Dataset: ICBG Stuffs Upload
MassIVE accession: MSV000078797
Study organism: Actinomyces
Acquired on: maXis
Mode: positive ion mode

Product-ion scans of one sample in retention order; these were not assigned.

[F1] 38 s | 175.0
**10-30%** 46.1	56.7	72.6	73.0	88.9	89.5	90.1	107.0	116.0	120.9	125.0	125.5	127.5	137.0	139.9	141.0	146.0	146.9	147.0	153.0	154.1	156.0	157.0	158.0	158.0	158.9	159.0	164.0
**30-100%** 91.9	123.0	134.0	135.0	139.0	143.0	157.0	175.0

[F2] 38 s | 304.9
**10-30%** 98.9	100.4	130.5	141.0	157.9	190.9	194.0	195.9	199.4	207.9	209.9	212.9	219.0	230.9	235.0	243.9	245.6	245.9	245.9	245.9	246.9	247.9	250.9	260.9	264.9	265.9	266.9	281.9	290.9	294.4	300.9
**30-100%** 227.9	237.9	255.9	263.9	282.9

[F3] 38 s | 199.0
**10-30%** 55.0	59.8	66.0	75.3	91.1	113.9	122.9	129.6	134.0	134.9	141.0	143.1	150.8	156.9	159.0	159.2	162.5	170.0	171.0	176.0	177.0	191.9
**30-100%** 63.4	87.9	116.9	120.9	132.0	139.0	153.0	157.0	157.0	159.0	160.0	175.0	177.0	193.9

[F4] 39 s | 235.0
**10-30%** 55.6	58.9	63.7	64.5	77.7	115.6	118.9	120.9	132.9	150.7	151.0	154.3	160.9	165.9	166.9	167.9	168.9	175.0	178.9	180.0	180.9	182.9	183.9	192.0	193.9	194.4	195.0	198.9	200.9	209.9	216.9	218.9	219.9
**30-100%** 60.8	208.9	234.9

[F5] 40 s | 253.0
**10-30%** 61.1	75.0	77.0	120.4	128.4	134.8	139.0	141.1	142.6	171.0	172.9	175.4	176.9	180.9	183.9	185.9	186.9	199.9	202.9	208.9	211.2	211.9	217.9	218.9	221.9	230.9	232.9	234.9	236.9	252.9	253.0	253.0
**30-100%** 198.9	200.9	216.9	235.0

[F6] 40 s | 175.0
**10-30%** 45.1	53.0	53.2	57.6	60.8	61.9	63.9	89.0	95.0	97.1	98.0	98.7	114.0	115.6	120.2	120.5	120.9	121.0	122.0	123.0	125.0	127.9	138.0	139.4	141.0	143.0	144.0	153.0	155.0	159.0	164.0	164.5	169.0
**30-100%** 139.0	157.0	175.0

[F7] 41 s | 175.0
**0-10%** 57.1	110.9
**10-30%** 48.6	54.5	60.9	62.2	78.0	89.0	89.3	93.9	99.0	107.0	112.9	120.2	121.0	122.9	134.0	134.9	136.9	140.0	141.0	141.0	142.0	143.0	151.0	154.1	155.0	155.0	159.0	167.0	169.0
**30-100%** 116.9	139.0	157.0	157.0	175.0

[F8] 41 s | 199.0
**10-30%** 47.1	47.8	58.8	63.1	77.9	96.6	101.0	116.9	118.9	120.4	123.0	129.0	130.0	132.0	135.0	139.9	140.0	149.2	153.0	154.3	158.0	159.0	168.9	170.8	173.0	174.5	175.5	176.0	179.0
**30-100%** 121.0	134.9	139.0	141.0	157.0	175.0	177.0

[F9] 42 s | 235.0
**10-30%** 60.4	91.0	122.3	123.5	132.9	134.9	135.0	137.5	140.9	155.4	160.9	164.0	168.9	179.9	185.9	186.9	194.0	194.9	197.9	209.0	210.9	212.9	213.9
**30-100%** 155.9	160.9	178.9	180.9	188.2	191.9	198.9	200.9	208.9	212.0	214.9	216.9	234.9

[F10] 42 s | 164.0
**0-10%** 127.0
**10-30%** 79.1	89.0	89.3	98.0	100.9	107.0	109.0	116.4	116.9	125.0	127.0	128.9	133.9	134.5	134.9	143.0	146.4
**30-100%** 116.0	134.0	157.0

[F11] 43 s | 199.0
**10-30%** 51.7	53.3	54.3	65.4	66.9	107.0	109.6	113.3	116.0	116.9	120.7	121.0	121.9	123.0	126.0	136.0	138.8	139.2	140.0	140.9	142.9	146.0	151.0	157.1	159.0	162.9	169.0	171.0	176.0	195.0	196.9
**30-100%** 139.0	141.0	157.0	175.0	177.0

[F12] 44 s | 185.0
**10-30%** 51.7	74.5	89.0	99.0	102.0	105.0	107.5	115.2	116.9	118.9	119.0	121.0	134.5	134.9	135.0	139.0	141.0	144.0	145.8	147.0	153.0	154.9	155.0	155.5	157.0	171.0	175.0	175.0	177.0
**30-100%** 98.0	107.0	116.0	125.0	134.0	143.0	173.0

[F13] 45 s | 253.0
**10-30%** 63.8	92.9	114.1	115.9	121.0	126.8	126.8	129.5	133.9	134.5	139.0	154.9	165.4	176.9	180.8	181.9	194.6	194.9	199.3	199.9	208.4	212.7	216.9	217.0	217.9	244.7	248.9	250.9
**30-100%** 198.9	208.9	216.9	218.9	235.0	235.9	236.9	253.0

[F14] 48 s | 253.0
**10-30%** 54.3	59.5	63.9	82.9	88.4	112.8	116.9	138.9	139.0	140.4	150.3	150.9	155.9	165.9	173.8	174.0	175.9	178.9	180.9	193.9	199.9	200.9	202.9	207.9	215.4	218.6	230.9	231.9	235.9	236.9	236.9	253.0
**30-100%** 198.9	208.9	216.9	234.9

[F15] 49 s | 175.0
**10-30%** 45.8	49.9	64.3	68.0	68.7	76.5	84.0	93.9	101.4	109.0	117.0	119.0	120.9	120.9	123.0	125.3	134.0	134.9	143.0	147.0	151.0	151.0	153.0	154.0	154.7	155.1	160.9
**30-100%** 116.0	116.9	125.0	139.0	141.0	143.5	155.0	157.0	175.0

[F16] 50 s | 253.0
**0-10%** 136.9	180.9	185.9	199.9	199.9	218.9
**10-30%** 46.8	53.3	56.5	67.5	81.4	81.9	84.4	90.7	139.0	145.1	153.8	164.0	176.9	180.9	181.9	183.9	184.3	185.0	192.9	195.4	200.9	208.9	211.9	216.9	231.0	235.9	240.4
**30-100%** 198.9	234.9	253.0

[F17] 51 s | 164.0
**0-10%** 134.1	134.1	134.7
**10-30%** 89.5	107.0	108.0	116.9	117.0	117.9	120.9	126.0	127.9	135.9	153.0	154.5	157.0	164.0
**30-100%** 116.0	125.0	134.0	143.0	149.9

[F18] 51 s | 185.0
**0-10%** 89.1
**10-30%** 57.6	76.5	83.9	89.1	91.6	101.9	102.0	105.0	107.0	114.0	118.9	120.9	125.0	125.0	135.0	136.0	137.0	138.9	143.0	143.0	143.5	145.9	155.0	155.8	157.0	158.0	175.0	175.0
**30-100%** 98.0	112.5	116.0	125.5	134.0	134.9	164.0

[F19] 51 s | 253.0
**10-30%** 59.2	60.8	75.2	80.9	94.0	122.1	123.0	125.4	128.9	134.9	150.9	153.0	158.9	160.9	167.4	181.9	185.9	186.9	195.9	199.9	200.9	208.9	210.9	210.9	210.9	214.9	218.9	219.0	221.9	236.0	236.9	238.9	252.9
**30-100%** 198.9	216.9	234.9

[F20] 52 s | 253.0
**10-30%** 52.3	57.0	107.0	120.7	120.9	123.2	129.5	139.0	157.0	157.5	167.9	168.9	173.0	175.0	180.9	182.9	186.9	187.9	194.0	199.9	203.0	203.9	208.9	218.9	219.0	219.0	226.4	230.6	231.9	236.9	237.9	238.7	253.0
**30-100%** 198.9	216.9	235.0

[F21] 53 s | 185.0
**10-30%** 88.9	89.0	92.1	105.0	105.0	113.0	114.0	117.0	122.9	127.0	137.9	139.0	142.0	145.0	154.0	154.5	157.0	173.0	174.5	175.0
**30-100%** 88.4	98.0	98.5	107.0	107.5	120.9	125.0	134.0	134.5	135.0	136.9	143.0	149.0	153.0	155.0	169.9

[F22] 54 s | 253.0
**10-30%** 87.8	90.8	98.7	103.0	113.4	121.0	126.0	136.5	138.3	151.0	155.9	167.0	167.9	176.9	183.7	191.9	195.4	199.9	200.9	203.9	204.4	208.9	210.9	212.0	231.0	231.9	235.9	236.9	237.0
**30-100%** 180.9	198.9	199.0	216.9	235.0	236.0	252.9

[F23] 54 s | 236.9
**10-30%** 92.4	110.8	162.0	168.9	173.9	189.9	195.4	200.9	213.0	217.9
**30-100%** 95.4	102.3	122.0	135.7	139.0	149.9	160.9	170.9	178.9	180.9	182.9	183.7	188.1	192.4	198.9	199.9	200.9	209.9	210.9	215.4	216.9	219.0	219.9	231.9	235.0	236.9

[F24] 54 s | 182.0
**10-30%** 62.3	66.9	77.3	77.4	79.2	98.0	98.0	99.0	103.0	104.9	107.0	107.5	116.0	119.0	120.9	122.0	125.0	126.0	127.9	133.9	133.9	139.0	143.0	146.0	152.0	153.0	155.0	167.0	168.9	171.0	173.0
**30-100%** 89.0	116.9	124.1	134.0	175.0

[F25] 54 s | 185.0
**10-30%** 51.2	99.0	100.9	105.0	116.5	117.0	128.4	135.0	157.0	164.0	171.0	177.0
**30-100%** 55.5	89.0	98.0	98.0	101.4	107.0	107.5	113.2	116.0	116.0	116.9	125.0	125.0	134.0	134.9	139.0	140.6	143.0	143.5	143.5	153.0	155.0	173.0	182.9

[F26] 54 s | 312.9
**10-30%** 72.6	107.6	111.0	198.9	202.9	210.9	237.3	245.9	249.4	253.9	260.9	269.9	270.9	272.9	277.9	290.9	295.9	296.9	296.9	312.9
**30-100%** 54.3	152.8	191.8	204.7	209.9	228.3	258.9	259.9	267.9	276.9	278.9	286.9	294.9	295.9	313.0	313.2

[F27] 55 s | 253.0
**10-30%** 49.6	52.1	52.3	57.8	63.3	73.3	121.0	136.3	138.9	139.0	146.4	153.0	166.2	167.9	175.0	180.9	183.9	189.5	191.9	200.4	201.9	208.9	213.9	217.4	217.9	228.3	234.9	235.0	236.9	236.9	237.0	253.0
**30-100%** 198.9	200.9	216.9	234.9

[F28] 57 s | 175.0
**0-10%** 75.9	89.0	107.0	175.1
**10-30%** 50.9	53.2	55.1	58.3	78.1	98.0	109.2	111.0	116.5	120.9	121.0	125.0	134.5	135.0	138.3	139.0	139.9	152.9	157.0	158.0	166.0	173.0
**30-100%** 123.0	134.0	139.0	141.0	157.0	175.0

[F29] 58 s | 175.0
**0-10%** 121.0	121.2	123.6	159.6
**10-30%** 49.3	61.6	77.4	91.0	101.0	111.7	125.1	139.9	142.4	159.8	159.9	167.0	174.8	175.0	175.2	175.3
**30-100%** 58.4	107.0	107.0	116.9	121.0	123.0	125.7	134.0	138.9	139.0	141.0	148.9	153.0	157.0	164.0	175.0

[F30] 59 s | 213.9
**10-30%** 48.2	107.0	127.3	133.2	143.6	164.0	167.8
**30-100%** 46.9	51.1	107.0	110.0	112.0	116.0	116.9	117.0	120.9	125.0	125.5	132.9	134.0	134.5	134.9	135.0	139.0	143.0	143.5	157.0	171.9	173.0	174.0	175.1	176.9	185.0	185.5	192.5	201.0
